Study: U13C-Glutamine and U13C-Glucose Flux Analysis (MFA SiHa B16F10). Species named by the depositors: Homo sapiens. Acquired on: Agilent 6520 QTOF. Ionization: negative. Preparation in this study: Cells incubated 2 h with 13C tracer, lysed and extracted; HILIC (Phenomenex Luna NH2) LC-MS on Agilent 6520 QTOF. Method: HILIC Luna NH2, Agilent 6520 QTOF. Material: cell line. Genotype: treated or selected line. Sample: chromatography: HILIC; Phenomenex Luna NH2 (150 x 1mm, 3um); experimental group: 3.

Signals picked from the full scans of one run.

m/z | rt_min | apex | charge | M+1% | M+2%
399.866 | 27.87 | 1.6e3 | - | - | -
647.074 | 27.87 | 1.5e3 | - | - | -
270.939 | 27.87 | 1.2e3 | - | - | -
277.120 | 27.87 | 1.1e3 | - | - | -
150.939 | 27.89 | 1.1e3 | - | - | -
193.053 | 27.92 | 1.7e3 | - | - | -
705.994 | 27.92 | 1.4e3 | - | - | -
257.925 | 27.94 | 2.4e3 | - | - | -
442.871 | 27.94 | 1.4e3 | - | - | -
553.818 | 27.94 | 1.3e3 | - | - | -
595.779 | 27.94 | 1.1e3 | - | - | -
285.047 | 27.95 | 2.5e3 | - | - | -
211.078 | 27.97 | 2.2e3 | - | - | -
413.875 | 27.97 | 2.1e3 | - | - | -
491.797 | 27.97 | 1.2e3 | - | - | -
492.801 | 27.97 | 1.1e3 | - | - | -
413.825 | 27.99 | 2.4e3 | - | - | -
364.890 | 27.99 | 1.7e3 | - | - | -
432.833 | 27.99 | 1.2e3 | - | - | -
533.813 | 28.00 | 2.0e3 | - | - | -
467.158 | 28.00 | 1.9e3 | - | - | -
477.841 | 28.00 | 1.8e3 | - | - | -
196.995 | 28.00 | 1.2e3 | - | - | -
264.008 | 28.04 | 2.2e3 | - | - | -
196.997 | 28.04 | 1.3e3 | - | - | -
177.038 | 28.05 | 1.9e3 | - | - | -
235.110 | 28.05 | 1.1e3 | - | - | -
194.905 | 28.07 | 2.4e3 | - | - | -
458.830 | 28.07 | 2.3e3 | - | - | -
270.935 | 28.07 | 1.3e3 | - | - | -
515.158 | 28.07 | 1.3e3 | - | - | -
194.937 | 28.09 | 2.7e3 | - | - | -
205.160 | 28.09 | 1.6e3 | - | - | -
656.791 | 28.09 | 1.2e3 | - | - | -
518.849 | 28.10 | 4.0e3 | - | - | -
288.910 | 28.10 | 2.8e3 | - | - | -
577.819 | 28.10 | 1.4e3 | - | - | -
334.144 | 28.12 | 1.2e3 | - | - | -
436.970 | 28.14 | 2.9e3 | - | - | -
520.842 | 28.14 | 1.1e3 | - | - | -
578.816 | 28.15 | 3.3e3 | 1 | 47 | -
265.005 | 28.15 | 1.6e3 | - | - | -
293.173 | 28.15 | 1.4e3 | - | - | -
415.874 | 28.17 | 3.0e3 | - | - | -
455.835 | 28.17 | 2.2e3 | - | - | -
515.151 | 28.17 | 1.6e3 | - | - | -
168.964 | 28.17 | 1.5e3 | - | - | -
196.992 | 28.17 | 1.2e3 | - | - | -
212.913 | 28.19 | 1.2e3 | - | - | -
410.243 | 28.19 | 1.1e3 | - | - | -
277.121 | 28.19 | 1.1e3 | - | - | -
210.921 | 28.20 | 3.6e3 | - | - | -
465.158 | 28.20 | 2.2e3 | - | - | -
177.040 | 28.22 | 2.1e3 | - | - | -
788.543 | 28.22 | 2.0e3 | - | - | -
196.906 | 28.22 | 1.6e3 | - | - | -
265.007 | 28.22 | 1.3e3 | - | - | -
638.783 | 28.22 | 1.1e3 | 1 | 61 | -
499.845 | 28.22 | 1.1e3 | - | - | -
818.583 | 28.24 | 2.6e3 | - | - | -
517.852 | 28.24 | 2.2e3 | - | - | -
196.995 | 28.24 | 1.4e3 | - | - | -
539.144 | 28.24 | 1.3e3 | - | - | -
537.806 | 28.24 | 1.1e3 | - | - | -
660.204 | 28.25 | 1.5e3 | - | - | -
254.906 | 28.27 | 1.2e3 | - | - | -
432.260 | 28.29 | 1.4e3 | - | - | -
260.917 | 28.29 | 1.4e3 | - | - | -
580.814 | 28.29 | 1.3e3 | - | - | -
276.880 | 28.30 | 1.3e3 | - | - | -
265.003 | 28.32 | 1.6e3 | - | - | -
247.046 | 28.34 | 1.5e3 | - | - | -
120.036 | 28.34 | 1.3e3 | - | - | -
293.177 | 28.34 | 1.3e3 | - | - | -
433.286 | 28.34 | 1.3e3 | - | - | -
499.842 | 28.35 | 1.3e3 | - | - | -
457.832 | 28.37 | 3.1e3 | - | - | -
380.906 | 28.37 | 2.0e3 | - | - | -
579.814 | 28.37 | 1.5e3 | - | - | -
439.876 | 28.39 | 2.1e3 | - | - | -
442.869 | 28.39 | 1.6e3 | - | - | -
390.305 | 28.39 | 1.6e3 | - | - | -
730.538 | 28.39 | 1.4e3 | 1 | 37 | -
514.947 | 28.39 | 1.2e3 | - | - | -
307.081 | 28.39 | 1.1e3 | - | - | -
272.101 | 28.39 | 1.1e3 | - | - | -
500.840 | 28.40 | 2.3e3 | - | - | -
494.951 | 28.42 | 1.4e3 | - | - | -
249.026 | 28.42 | 1.3e3 | - | - | -
270.935 | 28.42 | 1.1e3 | - | - | -
380.904 | 28.44 | 1.7e3 | - | - | -
276.881 | 28.44 | 1.1e3 | - | - | -
843.594 | 28.45 | 2.8e3 | - | - | -
364.887 | 28.45 | 1.4e3 | - | - | -
789.546 | 28.45 | 1.2e3 | - | - | -
317.892 | 28.45 | 1.1e3 | - | - | -
177.042 | 28.47 | 2.1e3 | - | - | -
210.924 | 28.49 | 3.7e3 | - | - | -
416.873 | 28.49 | 2.0e3 | - | - | -
330.995 | 28.49 | 1.4e3 | - | - | -
432.262 | 28.49 | 1.3e3 | - | - | -
330.991 | 28.52 | 1.6e3 | - | - | -
701.527 | 28.52 | 1.4e3 | - | - | -
270.931 | 28.52 | 1.2e3 | - | - | -
263.100 | 28.52 | 1.2e3 | - | - | -
573.189 | 28.52 | 1.1e3 | - | - | -
519.849 | 28.54 | 2.1e3 | - | - | -
441.872 | 28.54 | 1.6e3 | - | - | -
819.584 | 28.54 | 1.4e3 | - | - | -
656.792 | 28.54 | 1.1e3 | - | - | -
260.920 | 28.55 | 1.4e3 | - | - | -
288.910 | 28.57 | 2.5e3 | - | - | -
233.048 | 28.57 | 1.4e3 | - | - | -
719.181 | 28.57 | 1.1e3 | - | - | -
212.914 | 28.57 | 1.1e3 | - | - | -
434.971 | 28.59 | 2.4e3 | - | - | -
477.837 | 28.59 | 1.5e3 | - | - | -
393.289 | 28.60 | 2.6e3 | - | - | -
211.080 | 28.62 | 1.9e3 | - | - | -
553.193 | 28.62 | 1.9e3 | - | - | -
469.229 | 28.65 | 1.5e3 | - | - | -
836.535 | 28.65 | 1.1e3 | - | - | -
194.936 | 28.67 | 2.4e3 | - | - | -
264.007 | 28.67 | 2.1e3 | - | - | -
194.904 | 28.67 | 2.0e3 | - | - | -
369.241 | 28.67 | 1.4e3 | - | - | -
700.526 | 28.69 | 2.9e3 | - | - | -
333.268 | 28.69 | 2.4e3 | - | - | -
270.937 | 28.69 | 1.2e3 | - | - | -
399.863 | 28.70 | 1.9e3 | - | - | -
390.313 | 28.74 | 3.2e3 | - | - | -
367.243 | 28.74 | 2.8e3 | 1 | 35 | -
602.235 | 28.74 | 1.5e3 | - | - | -
638.209 | 28.74 | 1.4e3 | - | - | -
727.545 | 28.75 | 2.4e3 | - | - | -
168.963 | 28.75 | 1.3e3 | - | - | -
469.237 | 28.75 | 1.2e3 | - | - | -
196.906 | 28.77 | 1.5e3 | - | - | -
520.848 | 28.77 | 1.3e3 | - | - | -
233.043 | 28.77 | 1.3e3 | - | - | -
416.264 | 28.77 | 1.2e3 | - | - | -
834.569 | 28.77 | 1.2e3 | - | - | -
637.207 | 28.79 | 3.4e3 | - | - | -
330.989 | 28.79 | 1.7e3 | - | - | -
371.868 | 28.79 | 1.5e3 | - | - | -
157.124 | 28.79 | 1.1e3 | - | - | -
601.233 | 28.80 | 4.6e3 | - | - | -
455.835 | 28.80 | 2.0e3 | - | - | -
247.044 | 28.80 | 1.9e3 | - | - | -
325.024 | 28.80 | 1.1e3 | - | - | -
636.211 | 28.82 | 2.8e3 | - | - | -
289.058 | 28.82 | 2.6e3 | - | - | -
345.010 | 28.82 | 1.2e3 | - | - | -
291.100 | 28.82 | 1.1e3 | - | - | -
883.530 | 28.84 | 1.1e3 | - | - | -
293.175 | 28.85 | 1.1e3 | - | - | -
726.542 | 28.87 | 4.2e3 | - | - | -
448.986 | 28.87 | 1.2e3 | - | - | -
659.199 | 28.89 | 3.0e3 | 1 | 51 | -
263.102 | 28.89 | 1.1e3 | - | - | -
265.002 | 28.92 | 1.3e3 | - | - | -
439.110 | 28.92 | 1.2e3 | - | - | -
270.937 | 28.92 | 1.1e3 | - | - | -
176.933 | 28.92 | 1.1e3 | - | - | -
830.596 | 28.95 | 1.6e3 | - | - | -
804.415 | 28.95 | 1.2e3 | - | - | -
645.448 | 28.97 | 1.7e3 | - | - | -
806.594 | 28.97 | 1.2e3 | - | - | -
441.134 | 28.99 | 1.2e3 | - | - | -
354.856 | 29.02 | 1.6e3 | - | - | -
745.531 | 29.04 | 1.6e3 | - | - | -
380.905 | 29.04 | 1.5e3 | - | - | -
289.059 | 29.05 | 2.7e3 | - | - | -
192.902 | 29.05 | 1.6e3 | - | - | -
361.191 | 29.05 | 1.3e3 | - | - | -
648.459 | 29.07 | 1.7e3 | 1 | 56 | -
357.996 | 29.07 | 1.1e3 | - | - | -
194.936 | 29.12 | 2.3e3 | - | - | -
311.903 | 29.12 | 1.6e3 | - | - | -
318.149 | 29.12 | 1.3e3 | - | - | -
330.992 | 29.14 | 1.6e3 | - | - | -
260.921 | 29.14 | 1.1e3 | - | - | -
673.254 | 29.15 | 1.2e3 | 1 | 58 | -
716.531 | 29.15 | 1.1e3 | - | - | -
439.880 | 29.17 | 1.7e3 | - | - | -
177.039 | 29.19 | 2.0e3 | - | - | -
804.604 | 29.19 | 1.1e3 | - | - | -
742.539 | 29.20 | 1.5e3 | - | - | -
865.562 | 29.24 | 1.4e3 | 1 | 78 | -
260.919 | 29.25 | 1.3e3 | - | - | -
861.551 | 29.27 | 3.8e3 | - | - | -
416.872 | 29.27 | 1.5e3 | - | - | -
806.594 | 29.27 | 1.3e3 | - | - | -
248.973 | 29.29 | 4.7e3 | - | - | -
806.988 | 29.29 | 1.7e3 | - | - | -
265.005 | 29.29 | 1.4e3 | - | - | -
701.525 | 29.29 | 1.1e3 | 1 | 50 | -
864.561 | 29.30 | 2.5e3 | - | - | -
330.291 | 29.30 | 1.9e3 | - | - | -
517.848 | 29.30 | 1.5e3 | - | - | -
